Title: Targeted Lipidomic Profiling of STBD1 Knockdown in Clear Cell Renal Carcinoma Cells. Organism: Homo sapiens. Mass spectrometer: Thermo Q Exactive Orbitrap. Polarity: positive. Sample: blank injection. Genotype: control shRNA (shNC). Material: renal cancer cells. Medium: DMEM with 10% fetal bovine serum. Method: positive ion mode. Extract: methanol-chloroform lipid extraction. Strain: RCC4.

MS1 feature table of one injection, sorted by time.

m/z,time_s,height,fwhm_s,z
448.3377,91,4.6e4,18,-
492.3642,91,4.5e4,32,2
320.2560,91,4.1e4,13,-
424.3416,91,2.1e4,8,-
256.2633,93,3.6e5,14,1
546.4004,93,1.6e5,11,1
556.3042,93,4.4e4,10,-
342.3368,93,3.9e4,16,-
482.3817,93,3.2e4,6,-
345.3472,93,2.8e4,8,-
278.8930,93,1.9e4,14,-
498.4001,95,2.1e5,11,1
834.6149,95,9.6e4,14,1
484.3974,95,8.6e4,10,1
463.3425,95,5.7e4,13,2
462.4152,96,2.5e5,11,1
790.5889,96,1.7e5,14,1
502.3739,96,1.6e5,11,1
316.2846,96,9.8e4,18,-
515.3834,96,6.0e4,10,-
864.6256,96,5.9e4,10,-
506.4416,96,4.2e4,10,-
520.4339,96,3.1e4,8,-
739.4324,96,3.0e4,8,-
440.2161,96,2.7e4,14,-
357.2613,96,2.1e4,13,-
746.5625,98,3.1e5,11,1
454.3739,98,2.0e5,10,1
318.3153,98,1.4e5,9,-
410.3475,98,1.1e5,10,1
412.3187,98,1.1e5,9,1
319.3186,98,5.9e4,6,-
310.3104,98,5.2e4,13,-
350.2665,98,3.3e4,18,-
365.3550,98,3.3e4,6,-
702.5362,99,4.0e5,13,1
776.5733,99,1.4e5,13,1
670.4677,99,1.1e5,14,-
458.3475,99,1.0e5,10,1
820.5993,99,9.2e4,14,1
454.2322,99,5.9e4,22,-
349.2946,99,5.4e4,8,-
228.2320,99,5.3e4,24,-
300.1444,99,5.3e4,29,-
425.3663,99,5.2e4,8,-
508.3406,99,4.5e4,11,-
338.2663,99,4.1e4,8,-
357.3105,99,3.6e4,6,-
216.9224,99,3.4e4,13,-
397.2944,99,2.3e4,9,-
291.2723,99,2.2e4,18,-
243.1589,99,2.0e4,18,-
352.3186,101,4.5e5,11,1
374.3432,101,1.9e5,11,-
488.4309,101,1.9e5,9,1
732.5466,101,1.8e5,13,1
363.3101,101,7.6e4,13,-
319.2840,101,4.2e4,11,-
252.2036,101,3.7e4,25,-
330.3568,103,4.1e5,9,-
644.4944,103,3.0e5,13,1
688.5204,103,2.6e5,11,1
386.3989,103,2.6e5,11,1
330.3200,103,2.3e5,10,-
284.3310,103,1.3e5,11,-
352.1080,103,1.2e5,39,-
470.2514,103,1.1e5,10,-
228.1956,103,7.8e4,16,-
475.2976,103,6.1e4,13,-
253.2158,103,6.0e4,27,-
227.1275,103,5.9e4,17,-
330.3041,103,5.9e4,8,-
329.3386,103,4.8e4,6,-
692.4492,103,4.7e4,11,-
789.8033,103,4.4e4,8,-
619.4438,103,4.2e4,9,-
250.9875,103,3.6e4,17,-
922.6664,103,3.2e4,24,-
211.1689,103,3.1e4,13,-
466.3868,104,4.5e5,11,1
600.4679,104,3.5e5,13,1
485.2894,104,1.6e5,10,-
523.2460,104,1.5e5,8,-
454.2774,104,1.1e5,11,-
652.4180,104,7.5e4,14,-
510.4132,104,6.1e4,9,-
226.9512,104,5.4e4,29,-
556.4421,106,4.3e5,11,1
300.3258,106,1.4e5,10,-
514.3768,106,5.6e4,13,-
378.3341,107,2.4e5,9,1
314.3415,107,1.9e5,9,-
364.8536,107,8.2e4,19,-
663.4537,107,6.4e4,35,-
470.3485,107,5.2e4,14,-
512.4158,109,4.5e5,11,1
590.3489,109,4.3e5,11,1
553.2562,109,3.0e5,12,1
569.2303,109,2.6e5,12,1
518.3216,109,2.1e5,9,-
307.1174,109,1.2e5,11,-
402.3575,109,8.4e4,8,-
270.2788,109,5.4e4,19,-
226.1797,109,5.3e4,17,-
283.1749,109,4.3e4,24,-
269.2472,109,3.9e4,32,-
589.3275,110,3.0e5,13,1
529.4325,110,2.4e5,8,-
867.5973,110,2.2e5,8,-
411.1801,110,1.7e5,11,1
551.5119,110,1.6e5,11,1
263.1274,110,1.5e5,11,-
631.6109,110,1.4e5,12,1
529.3661,110,1.4e5,9,-
609.3396,110,1.0e5,11,-
755.3436,110,8.8e4,6,-
635.3354,110,8.5e4,9,-
613.3516,110,8.5e4,13,-
356.9073,110,8.4e4,9,-
400.3576,110,7.8e4,11,-
355.8000,110,6.4e4,9,-
326.3414,110,6.2e4,6,-
384.3468,110,5.9e4,30,-
628.4994,110,5.6e4,24,-
465.3784,110,5.2e4,6,-
636.3588,110,5.2e4,9,-
530.3485,110,4.9e4,11,-
749.3261,110,4.7e4,11,-
672.5255,110,4.4e4,19,-
368.4250,110,4.1e4,8,-
468.3897,112,3.9e5,11,1
575.3117,112,3.2e5,11,1
562.3164,112,2.3e5,11,1
566.3490,112,1.9e5,9,-
544.3368,112,1.7e5,11,-
511.3882,112,1.4e5,9,1
632.4988,112,1.2e5,6,-
392.2927,112,9.7e4,16,-
550.3518,112,9.7e4,11,-
265.2159,112,5.6e4,17,-
367.4047,112,4.9e4,8,-
354.4091,112,4.4e4,11,-
426.3575,114,4.2e5,11,1
242.2839,114,4.1e5,9,1
336.3257,114,2.3e5,11,1
377.3257,114,2.2e5,13,-
480.3085,114,2.0e5,16,1
394.3526,114,1.7e5,13,-
671.3394,114,1.2e5,11,-
687.3561,114,1.0e5,9,-
421.3520,114,9.0e4,13,-
583.3245,114,8.5e4,11,1
408.2872,114,7.0e4,11,-
584.4738,114,6.9e4,22,-
326.3049,114,6.0e4,13,-
340.3572,114,5.9e4,13,-
480.4640,114,5.7e4,8,-
560.3112,114,5.7e4,9,-
308.2946,114,4.5e4,6,-
399.3081,114,3.8e4,11,-
213.1122,114,3.4e4,17,-
376.3185,115,2.9e5,11,-
424.3631,115,2.6e5,11,-
636.4234,115,2.1e5,13,1
344.3158,115,1.3e5,9,-
485.5041,115,5.7e4,6,-
283.1902,115,5.4e4,28,-
341.3049,115,5.1e4,30,-
287.1405,115,4.3e4,8,-
484.3546,115,4.1e4,6,-
465.4528,117,3.5e5,14,1
486.3462,117,2.1e5,9,-
531.3157,117,1.8e5,11,1
363.3102,117,1.6e5,10,1
392.3130,117,1.6e5,11,-
508.3033,117,1.5e5,8,1
407.3359,117,1.0e5,9,-
695.3587,117,8.8e4,8,-
469.3419,117,7.9e4,8,-
540.4472,117,7.4e4,22,-
348.2872,117,7.2e4,14,-
676.3120,117,7.2e4,8,-
388.3782,117,5.7e4,6,-
665.5002,117,5.0e4,14,-
599.3041,117,4.7e4,8,-
396.3582,117,3.9e4,8,-
651.2753,117,3.6e4,8,-
434.3627,117,3.4e4,6,-
408.3686,117,3.2e4,20,-
231.0777,117,2.9e4,6,-
593.2873,117,2.8e4,6,-
667.2911,117,2.7e4,6,-
388.3419,117,2.2e4,11,-
253.1796,117,2.2e4,15,-
681.3432,118,4.5e5,11,-
352.3209,118,4.0e5,13,-
374.3029,118,3.7e5,11,1
724.4106,118,3.4e5,11,1
668.3478,118,3.3e5,11,1
509.3345,118,2.3e5,13,1
344.3522,118,1.9e5,11,1
700.3140,118,1.8e5,11,1
710.3950,118,1.5e5,11,-
372.3471,118,1.5e5,13,1
296.3312,118,1.3e5,11,1
418.3678,118,1.0e5,8,-
333.2997,118,8.7e4,10,1
380.3369,118,8.2e4,21,-
526.3147,118,7.8e4,10,-
370.3316,118,5.7e4,10,-
776.3663,118,4.6e4,8,-
1295.5862,118,4.5e4,8,-
330.2999,118,3.9e4,10,-
385.2927,118,3.6e4,10,-
565.4114,118,3.1e4,13,-
696.3798,120,3.4e5,11,-
390.2766,120,1.0e5,11,-
282.3155,120,5.9e4,10,-
328.3575,120,4.3e4,11,-
543.3981,120,3.9e4,13,-
370.3681,120,3.7e4,10,-
637.3603,120,2.1e4,6,-
352.2462,120,1.9e4,10,-
228.1049,120,1.8e4,13,-
272.2583,120,1.8e4,20,-
697.3622,121,9.8e4,13,1
480.3452,121,6.5e4,10,1
319.2844,121,6.3e4,8,1
348.3262,121,5.5e4,10,-
341.2668,121,3.5e4,10,-
789.8041,121,2.6e4,99,-
349.3296,121,2.4e4,7,-
587.4240,121,2.3e4,11,-
805.0940,121,2.1e4,6,-
678.3322,121,2.1e4,6,-
398.3630,121,2.0e4,10,-
370.4045,121,1.9e4,8,-
502.3745,123,1.2e5,11,1
429.4418,123,9.9e4,11,1
692.4165,123,7.5e4,13,1
521.3856,123,4.9e4,11,1
473.4684,123,4.1e4,11,1
581.2424,123,3.4e4,11,-
727.2750,123,2.5e4,10,-
310.3104,125,6.1e4,8,-
510.3563,125,4.8e4,11,1
368.3889,125,4.5e4,10,1
695.3927,125,4.1e4,12,-
286.2740,125,3.8e4,10,-
404.3161,125,3.1e4,10,-
679.4188,125,2.9e4,10,1
713.3458,125,2.3e4,10,-
242.2477,125,2.0e4,13,-
438.2984,126,2.8e5,12,1
482.3612,126,2.5e5,13,1
477.8610,126,3.4e4,12,-
936.6843,126,3.0e4,12,1
675.3895,126,2.8e4,11,1
327.3735,128,4.1e4,18,1
666.4346,128,3.4e4,18,-
521.8872,128,2.6e4,13,-
482.2625,128,2.3e4,10,-
499.3726,130,4.9e4,20,2
892.6579,130,4.4e4,15,1
380.2775,130,2.1e4,20,-
284.2950,131,1.8e5,10,1
569.2311,131,7.9e4,15,1
508.3772,131,7.6e4,13,1
477.3593,131,6.0e4,13,-
270.3156,131,5.6e4,12,1
556.3985,131,2.1e4,8,-
464.3143,133,7.3e4,12,1
553.2570,133,7.1e4,15,-
440.3145,133,5.7e4,10,1
490.4471,133,5.1e4,12,1
455.3462,133,4.8e4,12,2
338.3418,135,2.2e5,21,1
351.3233,135,2.0e5,8,-
578.4789,135,2.2e4,10,-
446.4208,136,4.1e5,12,1
468.4033,136,1.3e5,12,1
848.6316,136,7.8e4,13,1
694.5217,136,4.8e4,25,2
326.3784,136,2.5e4,12,-
407.2557,138,1.3e5,11,1
804.6052,138,1.3e5,12,1
650.4400,138,4.8e4,15,1
463.2226,138,4.6e4,11,-
698.5010,138,2.7e4,15,-
745.5555,138,2.5e4,17,2
767.5694,138,2.5e4,13,2
411.1714,138,2.2e4,12,-
396.2510,138,2.2e4,23,-
424.3762,140,3.7e5,11,1
534.4522,140,2.5e5,10,1
447.2484,140,1.7e5,10,1
299.2581,140,1.2e5,11,1
323.3422,140,7.9e4,11,1
425.2663,140,2.8e4,10,-
676.4557,140,2.8e4,15,1
797.0912,140,2.6e4,23,-
421.1779,140,2.6e4,13,-
470.3243,140,2.4e4,10,-
526.3882,140,2.3e4,8,-
440.3497,140,1.8e4,6,-
760.5788,141,1.6e5,13,1
358.3865,141,5.6e4,10,-
268.2271,141,2.9e4,18,-
537.3338,141,2.4e4,10,-
357.3701,141,2.0e4,10,-
405.2037,141,1.9e4,15,-
370.4044,143,3.6e5,11,1
453.2291,143,2.8e5,48,1
716.5525,143,1.7e5,13,1
380.3499,143,1.7e5,11,1
439.2135,143,1.6e5,46,1
300.2897,143,8.9e4,10,-
307.3106,143,3.8e4,10,-
501.4993,143,2.8e4,13,1
384.8574,143,2.2e4,18,-
913.6628,143,1.9e4,18,-
600.7795,143,1.8e4,28,-
678.8280,143,1.8e4,16,-
672.5264,145,1.8e5,11,1
312.3625,145,1.2e5,11,1
723.5424,145,9.4e4,21,2
294.3155,145,2.7e4,6,-
517.4945,145,2.4e4,10,-
818.6016,145,1.9e4,26,2
628.5001,146,1.8e5,11,1
341.3528,146,6.7e4,11,1
306.2044,146,3.0e4,15,-
572.4191,146,2.2e4,10,2
712.8506,146,2.0e4,20,-
663.8178,146,2.0e4,13,3
891.6491,146,1.8e4,16,2
313.3577,148,5.0e4,20,1
427.3035,148,4.3e4,15,1
245.7333,148,4.0e4,10,2
796.5894,148,3.0e4,16,1
384.3837,148,2.8e4,13,-
600.4447,148,2.4e4,11,-
514.3534,148,2.2e4,11,1
330.2462,148,2.2e4,8,-
649.4774,148,1.9e4,21,3
408.2933,149,3.3e5,10,1
490.4597,149,2.6e5,11,1
355.3684,149,2.3e5,11,1
430.2755,149,1.2e5,10,1
753.0651,149,9.1e4,23,-
395.4362,149,6.1e4,11,1
371.1015,149,3.6e4,12,1
774.5749,149,3.2e4,20,2
470.2153,149,2.7e4,8,-
328.3575,149,2.7e4,10,-
869.6367,149,2.0e4,16,2
307.2269,149,1.8e4,11,-
428.3737,151,9.7e4,12,1
326.3055,151,7.3e4,10,1
546.3537,151,6.9e4,13,1
321.3265,151,5.8e4,11,1
550.4065,151,2.6e4,11,2
528.8947,151,2.0e4,13,-
314.3418,153,4.2e5,12,1
584.4740,153,1.8e5,12,1
395.3641,153,2.9e4,12,-
847.6235,153,2.5e4,25,2
649.1429,153,2.0e4,18,-
354.3368,154,2.8e5,13,1
336.3262,154,2.0e5,12,1
392.2928,154,1.2e5,12,1
752.5636,154,9.7e4,23,1
579.5445,154,6.1e4,13,1
346.3470,154,4.8e4,12,1
398.3744,154,4.1e4,12,-
506.3802,154,3.6e4,15,2
399.3948,154,3.6e4,15,-
462.3538,154,3.1e4,14,-
342.3732,154,2.8e4,13,-
293.2953,154,2.0e4,7,-
212.2010,154,2.0e4,13,-
557.5625,156,1.8e5,12,1
484.3670,156,4.6e4,12,2
340.3577,156,2.7e4,10,-
319.2994,156,2.5e4,10,-
683.5003,156,2.4e4,28,-
430.3897,156,2.4e4,23,-
950.6976,156,2.0e4,18,1
994.7247,156,1.8e4,12,-
482.3248,158,2.0e5,12,1
540.4479,158,1.5e5,13,1
550.3876,158,5.8e4,12,1
619.7926,158,2.4e4,23,3
374.3632,159,1.7e5,12,1
496.4215,159,1.3e5,12,1
369.3842,159,5.3e4,10,-
906.6729,159,3.0e4,13,1
399.3087,159,2.2e4,12,-
668.4901,159,2.1e4,17,3
504.3067,159,2.1e4,10,-
